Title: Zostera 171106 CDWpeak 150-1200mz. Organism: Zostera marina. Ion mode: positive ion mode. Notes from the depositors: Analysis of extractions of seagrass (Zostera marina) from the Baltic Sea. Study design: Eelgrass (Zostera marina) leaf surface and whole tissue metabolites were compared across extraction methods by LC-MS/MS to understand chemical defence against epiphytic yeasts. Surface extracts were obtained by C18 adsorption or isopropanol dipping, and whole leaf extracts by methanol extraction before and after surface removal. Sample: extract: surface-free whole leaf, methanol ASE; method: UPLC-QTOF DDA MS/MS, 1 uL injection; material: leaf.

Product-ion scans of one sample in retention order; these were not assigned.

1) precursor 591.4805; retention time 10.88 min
(591.481) 1.00
(574.576) 0.46
(490.857) 0.42
(526.380) 0.38
(347.873) 0.37
(576.548) 0.31
(447.287) 0.30
(282.297) 0.27
(310.334) 0.27
(479.313) 0.26

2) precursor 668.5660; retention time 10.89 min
(283.263) 1.00
(311.299) 0.54
(311.286) 0.33
(284.266) 0.23
(312.303) 0.22
(312.287) 0.11
(405.235) 0.05
(295.119) 0.05
(668.570) 0.03
(224.118) 0.03

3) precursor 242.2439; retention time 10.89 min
(182.126) 1.00
(226.192) 0.56
(196.173) 0.24
(155.113) 0.21
(203.009) 0.21
(218.150) 0.19
(200.199) 0.18
(203.976) 0.17
(162.996) 0.15
(200.231) 0.15

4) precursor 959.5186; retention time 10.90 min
(681.347) 1.00
(682.369) 0.33
(797.534) 0.13
(682.341) 0.10
(683.364) 0.07
(311.295) 0.07
(347.097) 0.06
(646.653) 0.05
(377.272) 0.05
(520.298) 0.05

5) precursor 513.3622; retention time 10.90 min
(481.348) 1.00
(503.530) 0.61
(269.256) 0.59
(369.262) 0.56
(175.949) 0.51
(324.401) 0.51
(354.289) 0.49
(415.253) 0.46
(441.321) 0.46
(471.356) 0.46

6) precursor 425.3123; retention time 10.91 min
(309.277) 1.00
(309.291) 0.51
(315.119) 0.49
(383.183) 0.43
(290.205) 0.38
(311.292) 0.33
(327.311) 0.31
(365.218) 0.27
(305.246) 0.25
(358.992) 0.24

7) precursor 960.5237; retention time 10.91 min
(681.348) 1.00
(682.349) 0.38
(519.301) 0.30
(683.371) 0.22
(682.380) 0.17
(683.337) 0.17
(681.405) 0.16
(347.092) 0.11
(405.152) 0.10
(797.524) 0.10

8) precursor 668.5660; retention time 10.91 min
(283.264) 1.00
(311.292) 0.69
(284.267) 0.34
(312.296) 0.24
(668.561) 0.20
(630.413) 0.06
(311.315) 0.06
(284.288) 0.04
(239.968) 0.04
(313.284) 0.03

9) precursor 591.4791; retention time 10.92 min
(574.556) 1.00
(461.337) 0.92
(452.725) 0.78
(461.314) 0.69
(309.326) 0.57
(171.137) 0.55
(552.558) 0.52
(491.257) 0.51
(552.378) 0.42
(581.083) 0.42

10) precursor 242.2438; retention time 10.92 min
(202.214) 1.00
(198.188) 0.71
(186.227) 0.63
(197.973) 0.54
(203.135) 0.54
(205.040) 0.54
(225.138) 0.51

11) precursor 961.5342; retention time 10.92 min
(681.356) 1.00
(683.354) 0.46
(681.320) 0.42
(311.287) 0.40
(405.138) 0.36
(682.375) 0.36
(682.334) 0.31
(643.010) 0.31
(520.281) 0.26
(632.314) 0.20

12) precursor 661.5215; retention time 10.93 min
(353.194) 1.00
(405.230) 0.90
(510.425) 0.90
(406.233) 0.86
(490.372) 0.76
(408.354) 0.71
(446.360) 0.71
(545.431) 0.62
(489.385) 0.60
(397.171) 0.57

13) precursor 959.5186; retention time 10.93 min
(681.350) 1.00
(682.358) 0.40
(681.397) 0.23
(959.531) 0.22
(683.364) 0.18
(519.292) 0.14
(519.309) 0.14
(798.527) 0.12
(487.086) 0.11
(681.312) 0.11

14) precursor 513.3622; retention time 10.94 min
(419.260) 1.00
(364.951) 0.95
(291.916) 0.85
(383.270) 0.80
(397.728) 0.74
(348.212) 0.72
(371.252) 0.64
(477.100) 0.62
(429.304) 0.59
(485.845) 0.56

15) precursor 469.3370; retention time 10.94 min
(430.393) 1.00
(178.115) 0.97
(204.180) 0.94
(427.300) 0.74
(166.158) 0.71
(175.176) 0.68
(427.209) 0.65
(192.174) 0.61
(174.137) 0.58
(207.094) 0.58

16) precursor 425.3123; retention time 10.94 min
(309.282) 1.00
(385.177) 0.11
(310.286) 0.10
(185.120) 0.07
(295.030) 0.07
(238.974) 0.07
(289.180) 0.07
(383.173) 0.07
(307.259) 0.06
(311.293) 0.06

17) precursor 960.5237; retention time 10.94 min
(681.368) 1.00
(681.346) 0.68
(681.321) 0.29
(797.511) 0.28
(683.347) 0.26
(683.374) 0.26
(682.374) 0.20
(684.377) 0.20
(682.331) 0.18
(682.307) 0.14

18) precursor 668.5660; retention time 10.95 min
(283.263) 1.00
(311.302) 0.71
(311.287) 0.56
(284.264) 0.23
(312.301) 0.18
(312.289) 0.09
(655.799) 0.08
(449.092) 0.05
(401.756) 0.03

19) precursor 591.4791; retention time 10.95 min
(591.487) 1.00
(447.317) 0.71
(263.114) 0.58
(281.292) 0.51
(282.300) 0.45
(169.049) 0.43
(366.386) 0.41
(574.548) 0.40
(576.584) 0.40
(459.331) 0.38

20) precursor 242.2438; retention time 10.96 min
(226.175) 1.00
(184.014) 0.42
(200.243) 0.33
(232.149) 0.33

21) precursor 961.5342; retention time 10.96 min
(681.344) 1.00
(520.313) 0.94
(682.337) 0.82
(682.357) 0.67
(309.285) 0.54
(683.342) 0.53
(569.500) 0.39
(681.372) 0.38
(800.538) 0.37
(311.303) 0.36

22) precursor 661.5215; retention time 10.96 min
(527.419) 1.00
(419.333) 0.93
(517.288) 0.90
(642.561) 0.90
(661.513) 0.78
(435.277) 0.76
(489.397) 0.73
(515.225) 0.73
(619.324) 0.73
(589.502) 0.71

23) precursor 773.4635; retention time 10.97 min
(495.300) 1.00
(519.297) 0.96
(521.313) 0.81
(520.292) 0.29
(496.308) 0.19
(493.283) 0.17
(522.309) 0.09
(522.331) 0.09
(521.362) 0.08
(493.259) 0.07

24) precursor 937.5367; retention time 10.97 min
(681.356) 1.00
(659.360) 0.49
(775.548) 0.27
(347.110) 0.20
(660.354) 0.14
(660.376) 0.13
(659.391) 0.13
(682.342) 0.12
(753.610) 0.11
(405.128) 0.11

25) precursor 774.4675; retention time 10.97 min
(519.293) 1.00
(495.294) 0.69
(521.306) 0.52
(520.303) 0.27
(493.284) 0.22
(496.306) 0.15
(522.307) 0.11
(519.329) 0.09
(496.286) 0.08
(335.265) 0.07

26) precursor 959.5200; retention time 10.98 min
(681.346) 1.00
(681.383) 0.17
(311.302) 0.15
(682.336) 0.13
(797.537) 0.07
(683.354) 0.07
(519.300) 0.07
(798.557) 0.07
(641.605) 0.06
(526.470) 0.06

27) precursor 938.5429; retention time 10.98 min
(681.355) 1.00
(659.376) 0.19
(776.546) 0.17
(519.306) 0.16
(660.372) 0.15
(775.535) 0.15
(659.344) 0.14
(659.400) 0.13
(682.390) 0.12
(776.575) 0.10

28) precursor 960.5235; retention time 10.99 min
(681.356) 1.00
(681.320) 0.44
(682.353) 0.32
(683.363) 0.18
(681.391) 0.16
(684.366) 0.13
(519.315) 0.12
(682.327) 0.12
(683.389) 0.11
(682.386) 0.10

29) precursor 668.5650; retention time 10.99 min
(283.266) 1.00
(311.295) 0.88
(312.301) 0.33
(284.265) 0.30
(668.560) 0.26
(283.252) 0.21
(312.287) 0.09

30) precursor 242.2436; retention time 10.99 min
(188.087) 1.00
(170.124) 0.86
(205.048) 0.83
(174.942) 0.72
(150.189) 0.69
(162.945) 0.66
(203.070) 0.66
(201.075) 0.62

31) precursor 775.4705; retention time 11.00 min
(520.295) 1.00
(496.304) 0.42
(522.320) 0.41
(495.297) 0.35
(521.307) 0.32
(496.282) 0.29
(519.282) 0.24
(519.302) 0.22
(521.324) 0.17
(523.303) 0.17

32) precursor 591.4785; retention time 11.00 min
(591.471) 1.00
(191.181) 0.38
(576.564) 0.30
(335.151) 0.28
(410.269) 0.25
(462.067) 0.25
(419.276) 0.23
(282.206) 0.22
(366.372) 0.22
(252.043) 0.21

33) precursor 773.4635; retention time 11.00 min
(519.293) 1.00
(495.295) 0.95
(520.295) 0.27
(496.295) 0.27
(521.317) 0.25
(521.298) 0.18
(519.324) 0.18
(496.316) 0.15
(493.288) 0.12
(335.260) 0.10

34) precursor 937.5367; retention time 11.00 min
(681.357) 1.00
(681.335) 0.66
(682.351) 0.58
(659.383) 0.45
(659.359) 0.23
(683.376) 0.22
(312.292) 0.21
(660.381) 0.21
(519.292) 0.18
(775.522) 0.16

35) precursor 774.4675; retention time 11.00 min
(519.296) 1.00
(495.298) 0.54
(521.305) 0.30
(520.296) 0.27
(493.282) 0.16
(522.321) 0.13
(520.328) 0.10
(496.304) 0.10
(522.296) 0.08
(335.256) 0.07

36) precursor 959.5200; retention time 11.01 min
(681.347) 1.00
(681.324) 0.63
(681.375) 0.54
(683.352) 0.43
(682.357) 0.42
(519.316) 0.40
(797.546) 0.18
(405.131) 0.16
(519.281) 0.13
(512.812) 0.13

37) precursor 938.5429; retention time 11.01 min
(681.353) 1.00
(659.360) 0.44
(775.565) 0.26
(659.391) 0.24
(681.388) 0.24
(776.541) 0.21
(405.144) 0.19
(519.308) 0.19
(497.307) 0.18
(660.373) 0.16

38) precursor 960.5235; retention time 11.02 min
(681.329) 1.00
(681.359) 0.70
(682.366) 0.43
(685.375) 0.37
(519.310) 0.28
(683.345) 0.24
(684.379) 0.19
(799.535) 0.18
(681.398) 0.17
(519.296) 0.16

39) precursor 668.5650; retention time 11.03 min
(283.263) 1.00
(311.301) 0.70
(311.288) 0.47
(668.561) 0.35
(284.269) 0.30
(283.280) 0.26
(312.301) 0.16
(187.135) 0.05
(282.293) 0.05
(312.287) 0.04

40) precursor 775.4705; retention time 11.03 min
(520.298) 1.00
(519.306) 0.45
(521.314) 0.38
(496.300) 0.20
(519.278) 0.18
(495.297) 0.15
(496.315) 0.14
(729.684) 0.08
(517.391) 0.07
(524.299) 0.06

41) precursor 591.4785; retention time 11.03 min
(591.470) 1.00
(498.431) 0.42
(435.256) 0.40
(461.338) 0.40
(463.301) 0.40
(468.368) 0.37
(533.248) 0.32
(179.090) 0.24
(573.437) 0.24
(244.157) 0.23

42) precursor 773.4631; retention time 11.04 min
(519.295) 1.00
(495.294) 0.41
(520.304) 0.29
(495.273) 0.13
(521.306) 0.10
(496.296) 0.09
(243.081) 0.05
(497.303) 0.04
(495.345) 0.04
(523.330) 0.04

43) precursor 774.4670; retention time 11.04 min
(519.298) 1.00
(495.301) 0.50
(520.302) 0.23
(496.305) 0.11
(521.313) 0.10
(520.326) 0.08
(520.281) 0.07
(335.259) 0.05
(496.281) 0.04
(185.044) 0.04

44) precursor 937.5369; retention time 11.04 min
(681.352) 1.00
(682.380) 0.80
(681.324) 0.79
(659.354) 0.61
(659.375) 0.52
(682.355) 0.45
(498.311) 0.37
(312.292) 0.33
(802.876) 0.28
(519.317) 0.27

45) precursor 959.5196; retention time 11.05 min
(681.344) 1.00
(681.365) 0.75
(682.360) 0.63
(797.533) 0.42
(682.331) 0.23
(683.350) 0.22
(311.295) 0.21
(682.390) 0.17
(519.295) 0.16
(681.312) 0.12

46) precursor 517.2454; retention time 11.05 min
(244.042) 1.00
(244.030) 0.56
(245.031) 0.41
(419.865) 0.38
(246.037) 0.37
(175.972) 0.35
(198.135) 0.29
(361.213) 0.27
(437.336) 0.26
(462.813) 0.26

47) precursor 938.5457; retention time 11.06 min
(681.355) 1.00
(659.376) 0.55
(775.530) 0.53
(776.567) 0.26
(682.377) 0.20
(634.375) 0.17
(660.358) 0.17
(405.136) 0.17
(659.344) 0.14
(718.512) 0.14

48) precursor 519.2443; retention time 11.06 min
(246.043) 1.00
(246.055) 0.81
(244.037) 0.53
(494.558) 0.30
(315.135) 0.29
(367.949) 0.26
(485.377) 0.26
(295.046) 0.24
(437.235) 0.24
(448.244) 0.24

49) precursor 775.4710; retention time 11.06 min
(520.304) 1.00
(495.318) 0.36
(519.286) 0.33
(265.152) 0.27
(496.289) 0.25
(523.368) 0.23
(524.350) 0.22
(182.153) 0.19
(519.321) 0.18
(495.282) 0.17

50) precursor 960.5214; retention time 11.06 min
(681.346) 1.00
(681.378) 0.36
(681.414) 0.25
(682.348) 0.20
(681.305) 0.17
(682.374) 0.15
(683.371) 0.14
(519.322) 0.14
(797.530) 0.13
(655.955) 0.12

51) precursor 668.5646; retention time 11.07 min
(311.300) 1.00
(283.262) 0.89
(668.567) 0.35
(284.262) 0.18
(312.297) 0.17
(311.278) 0.09
(313.297) 0.04
(313.274) 0.03

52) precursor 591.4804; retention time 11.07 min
(281.293) 1.00
(309.335) 0.92
(519.306) 0.82
(551.557) 0.61
(297.361) 0.57
(439.393) 0.51
(211.208) 0.49
(556.473) 0.49
(214.247) 0.47
(227.221) 0.45

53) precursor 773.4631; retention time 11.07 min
(523.340) 1.00
(519.309) 0.79
(523.317) 0.69
(495.285) 0.68
(491.264) 0.66
(519.274) 0.28
(524.342) 0.27
(524.324) 0.26
(495.306) 0.24
(311.264) 0.16

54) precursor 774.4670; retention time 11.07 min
(523.326) 1.00
(491.261) 0.83
(519.297) 0.53
(520.298) 0.53
(524.329) 0.48
(495.288) 0.26
(521.300) 0.21
(495.318) 0.19
(490.358) 0.19
(492.275) 0.17

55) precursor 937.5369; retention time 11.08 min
(681.344) 1.00
(311.292) 0.35
(682.344) 0.26
(659.390) 0.20
(659.359) 0.18
(681.378) 0.18
(682.377) 0.18
(775.547) 0.12
(347.103) 0.11
(519.300) 0.11

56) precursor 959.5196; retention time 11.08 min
(681.360) 1.00
(519.311) 0.36
(566.330) 0.29
(682.398) 0.27
(681.326) 0.26
(682.357) 0.26
(683.363) 0.25
(311.300) 0.24
(682.337) 0.18
(615.421) 0.17

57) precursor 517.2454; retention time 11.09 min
(244.037) 1.00
(246.037) 0.50
(510.194) 0.49
(175.981) 0.45
(325.109) 0.42
(388.791) 0.40
(447.308) 0.32
(475.398) 0.32
(441.683) 0.31
(328.699) 0.27

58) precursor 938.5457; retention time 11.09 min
(681.355) 1.00
(797.703) 0.25
(497.310) 0.23
(681.323) 0.22
(682.332) 0.21
(519.320) 0.19
(682.354) 0.17
(659.368) 0.17
(313.264) 0.17
(577.473) 0.15

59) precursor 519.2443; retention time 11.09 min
(246.044) 1.00
(245.046) 0.61
(419.182) 0.50
(493.199) 0.43
(217.124) 0.36
(458.233) 0.35
(487.374) 0.35
(363.251) 0.34
(366.821) 0.34
(247.048) 0.31

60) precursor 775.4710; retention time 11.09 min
(520.299) 1.00
(519.296) 0.70
(525.334) 0.60
(505.356) 0.58
(383.927) 0.43
(397.348) 0.39
(622.366) 0.38
(492.250) 0.37
(524.316) 0.36
(499.876) 0.33

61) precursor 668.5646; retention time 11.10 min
(283.265) 1.00
(311.296) 0.79
(668.561) 0.71
(284.263) 0.15
(312.302) 0.13
(284.274) 0.07
(479.281) 0.06
(309.173) 0.05
(486.941) 0.05
(313.312) 0.04

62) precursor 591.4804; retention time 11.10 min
(211.097) 1.00
(463.303) 0.61
(387.287) 0.44
(475.364) 0.34
(279.164) 0.30
(450.377) 0.28
(552.440) 0.28
(159.116) 0.24
(313.273) 0.24
(281.288) 0.21

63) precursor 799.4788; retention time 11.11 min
(521.312) 1.00
(519.295) 0.78
(522.313) 0.26
(520.295) 0.18
(520.316) 0.06
(519.336) 0.04
(337.271) 0.03

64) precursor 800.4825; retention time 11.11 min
(521.309) 1.00
(519.296) 0.86
(522.313) 0.29
(520.301) 0.22
(521.339) 0.16
(335.260) 0.05
(337.273) 0.05
(243.082) 0.04
(520.276) 0.04

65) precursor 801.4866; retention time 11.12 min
(520.295) 1.00
(521.312) 0.92
(519.298) 0.64
(522.311) 0.59
(522.333) 0.56
(521.283) 0.20
(519.330) 0.10
(523.319) 0.09
(338.284) 0.08
(335.261) 0.08

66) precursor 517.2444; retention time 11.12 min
(244.033) 1.00
(246.049) 0.44
(244.044) 0.38
(194.119) 0.26
(193.118) 0.24
(313.105) 0.22
(246.038) 0.21
(247.080) 0.17
(507.717) 0.17
(381.158) 0.16

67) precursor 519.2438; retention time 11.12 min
(246.037) 1.00
(246.048) 0.84
(381.163) 0.29
(222.162) 0.22
(372.002) 0.22
(423.378) 0.21
(435.154) 0.21
(447.264) 0.19
(167.070) 0.19
(504.521) 0.19

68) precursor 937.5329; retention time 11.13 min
(681.356) 1.00
(681.335) 0.45
(659.360) 0.44
(682.360) 0.19
(660.361) 0.19
(311.306) 0.17
(312.311) 0.14
(872.733) 0.13
(659.389) 0.12
(406.144) 0.11

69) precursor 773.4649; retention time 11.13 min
(519.293) 1.00
(523.343) 0.73
(278.226) 0.64
(520.299) 0.46
(495.300) 0.43
(489.358) 0.41
(498.310) 0.41
(704.676) 0.39
(638.318) 0.39
(249.264) 0.37

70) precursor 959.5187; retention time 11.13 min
(681.350) 1.00
(682.355) 0.41
(311.297) 0.18
(797.531) 0.15
(683.396) 0.13
(519.284) 0.13
(311.286) 0.12
(521.318) 0.11
(309.290) 0.11
(312.310) 0.11

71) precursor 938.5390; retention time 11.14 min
(681.339) 1.00
(659.359) 1.00
(682.331) 0.68
(659.394) 0.61
(681.381) 0.49
(660.381) 0.33
(682.369) 0.29
(497.303) 0.29
(519.285) 0.25
(681.396) 0.22

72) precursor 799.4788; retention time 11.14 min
(521.309) 1.00
(519.294) 0.70
(522.305) 0.13
(519.322) 0.09
(522.341) 0.08
(517.302) 0.05
(520.305) 0.05
(521.354) 0.04
(337.278) 0.04
(338.287) 0.04

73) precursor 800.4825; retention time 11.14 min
(521.310) 1.00
(519.293) 0.83
(520.299) 0.56
(522.323) 0.33
(367.224) 0.11
(519.336) 0.09
(271.048) 0.08
(327.243) 0.07
(549.483) 0.07
(521.278) 0.06

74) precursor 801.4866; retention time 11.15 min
(522.318) 1.00
(520.297) 0.36
(523.461) 0.29
(519.296) 0.25
(686.521) 0.24
(801.493) 0.20
(521.286) 0.17
(545.417) 0.17
(521.300) 0.14
(522.287) 0.14

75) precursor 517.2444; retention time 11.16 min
(244.035) 1.00
(246.037) 0.35
(442.375) 0.34
(245.047) 0.32
(352.726) 0.25
(245.036) 0.25
(312.112) 0.24
(252.267) 0.24
(200.113) 0.22
(352.152) 0.21

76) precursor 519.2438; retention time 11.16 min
(246.035) 1.00
(314.101) 0.84
(245.045) 0.75
(225.083) 0.74
(177.989) 0.37
(373.972) 0.37
(457.370) 0.37
(244.030) 0.36
(245.056) 0.36
(385.191) 0.33

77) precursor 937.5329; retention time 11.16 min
(681.350) 1.00
(682.355) 0.72
(775.550) 0.49
(311.289) 0.48
(659.364) 0.43
(347.096) 0.27
(288.027) 0.27
(659.387) 0.26
(660.365) 0.25
(312.296) 0.25

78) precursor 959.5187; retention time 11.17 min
(681.348) 1.00
(682.367) 0.40
(681.384) 0.22
(519.301) 0.19
(682.342) 0.18
(797.518) 0.15
(683.362) 0.12
(545.104) 0.09
(798.527) 0.08
(675.558) 0.07

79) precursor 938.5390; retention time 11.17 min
(681.351) 1.00
(682.344) 0.24
(660.381) 0.20
(776.534) 0.18
(775.546) 0.17
(682.386) 0.13
(659.370) 0.12
(313.288) 0.11
(659.402) 0.10
(661.359) 0.10

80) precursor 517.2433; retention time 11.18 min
(246.042) 1.00
(244.034) 0.70
(315.117) 0.28
(172.110) 0.25
(434.281) 0.25
(246.053) 0.23
(314.000) 0.23
(398.930) 0.21
(501.375) 0.20
(201.160) 0.20

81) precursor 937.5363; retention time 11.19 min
(681.355) 1.00
(775.540) 0.92
(659.390) 0.88
(681.326) 0.86
(660.367) 0.81
(497.343) 0.61
(159.065) 0.49
(497.317) 0.42
(660.392) 0.37
(435.336) 0.34

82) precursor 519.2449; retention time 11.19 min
(246.039) 1.00
(313.097) 0.59
(246.029) 0.57
(450.952) 0.40
(262.241) 0.35
(479.347) 0.30
(512.706) 0.30
(305.089) 0.29
(478.328) 0.29
(485.362) 0.29

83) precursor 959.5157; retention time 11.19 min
(681.358) 1.00
(682.371) 0.39
(681.327) 0.37
(681.408) 0.26
(682.339) 0.26
(365.117) 0.22
(797.531) 0.20
(395.320) 0.17
(519.306) 0.14
(772.171) 0.14

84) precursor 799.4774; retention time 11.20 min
(521.318) 1.00
(519.302) 0.70
(520.308) 0.66
(522.310) 0.41
(337.272) 0.39
(371.260) 0.26
(522.339) 0.25
(524.344) 0.24
(184.986) 0.22
(241.066) 0.20

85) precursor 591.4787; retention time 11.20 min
(181.087) 1.00
(448.998) 0.88
(433.414) 0.83
(338.300) 0.68
(372.349) 0.59
(378.423) 0.54
(438.231) 0.53
(336.265) 0.51
(383.152) 0.51
(457.318) 0.51

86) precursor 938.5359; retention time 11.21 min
(681.359) 1.00
(659.359) 0.29
(660.372) 0.23
(520.303) 0.18
(681.328) 0.17
(639.533) 0.12
(393.269) 0.12
(775.552) 0.11
(375.225) 0.10
(165.054) 0.09

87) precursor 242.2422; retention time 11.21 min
(201.978) 1.00
(209.125) 0.97
(198.968) 0.83
(162.993) 0.64
(200.210) 0.64
(177.011) 0.58
(226.208) 0.56
(156.967) 0.50

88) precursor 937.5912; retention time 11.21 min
(937.590) 1.00
(659.363) 0.38
(681.349) 0.20
(681.378) 0.11
(660.386) 0.11
(682.367) 0.10
(682.334) 0.10
(284.268) 0.08
(775.514) 0.07
(313.321) 0.05

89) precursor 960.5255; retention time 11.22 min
(681.346) 1.00
(682.358) 0.40
(311.297) 0.18
(358.878) 0.18
(683.350) 0.18
(682.396) 0.14
(519.323) 0.13
(440.078) 0.11
(797.518) 0.11
(474.348) 0.10

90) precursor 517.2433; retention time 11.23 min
(377.187) 1.00
(312.117) 0.92
(246.031) 0.88
(311.101) 0.70
(244.024) 0.68
(245.041) 0.66
(244.046) 0.64
(342.270) 0.62
(447.324) 0.58
(301.193) 0.50

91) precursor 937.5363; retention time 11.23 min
(681.359) 1.00
(659.372) 0.62
(659.405) 0.54
(283.264) 0.30
(682.368) 0.25
(683.361) 0.22
(620.568) 0.20
(313.299) 0.19
(565.090) 0.19
(711.589) 0.18

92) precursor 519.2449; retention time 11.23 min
(246.028) 1.00
(244.036) 0.70
(336.271) 0.65
(261.153) 0.50
(409.100) 0.41
(453.082) 0.41
(321.170) 0.36
(485.082) 0.36
(337.263) 0.33
(377.261) 0.33

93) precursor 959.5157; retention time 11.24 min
(681.357) 1.00
(681.333) 0.75
(682.375) 0.53
(797.510) 0.32
(797.534) 0.29
(682.348) 0.28
(683.358) 0.24
(584.475) 0.18
(446.545) 0.12
(521.347) 0.12

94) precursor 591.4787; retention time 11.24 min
(461.348) 1.00
(336.156) 0.72
(503.354) 0.67
(433.289) 0.47
(309.333) 0.41
(565.334) 0.41
(349.350) 0.37
(581.941) 0.37
(419.189) 0.36
(434.358) 0.36

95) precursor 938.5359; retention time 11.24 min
(681.363) 1.00
(681.339) 0.45
(682.383) 0.40
(659.367) 0.39
(520.312) 0.37
(659.344) 0.35
(519.286) 0.32
(632.489) 0.24
(776.342) 0.24
(681.437) 0.19

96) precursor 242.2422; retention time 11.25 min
(186.230) 1.00
(176.991) 0.71
(226.215) 0.50
(157.100) 0.46
(201.167) 0.42
(174.012) 0.40

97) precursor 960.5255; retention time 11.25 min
(681.334) 1.00
(681.354) 0.93
(682.350) 0.40
(682.389) 0.34
(311.299) 0.31
(683.382) 0.24
(681.416) 0.18
(798.522) 0.18
(960.522) 0.10
(682.325) 0.09

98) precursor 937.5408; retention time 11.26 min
(681.360) 1.00
(659.382) 0.37
(775.556) 0.18
(212.013) 0.17
(682.377) 0.13
(681.327) 0.13
(776.553) 0.13
(682.347) 0.13
(545.008) 0.11
(191.034) 0.11

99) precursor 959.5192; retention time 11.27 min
(681.350) 1.00
(681.379) 0.58
(519.289) 0.32
(370.258) 0.25
(311.300) 0.23
(682.361) 0.21
(335.263) 0.18
(681.262) 0.13
(683.355) 0.12
(580.477) 0.11

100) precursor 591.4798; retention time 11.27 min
(476.311) 1.00
(256.245) 0.91
(591.480) 0.83
(493.345) 0.78
(477.337) 0.76
(328.692) 0.57
(554.414) 0.57
(547.350) 0.52
(448.304) 0.50
(461.321) 0.50
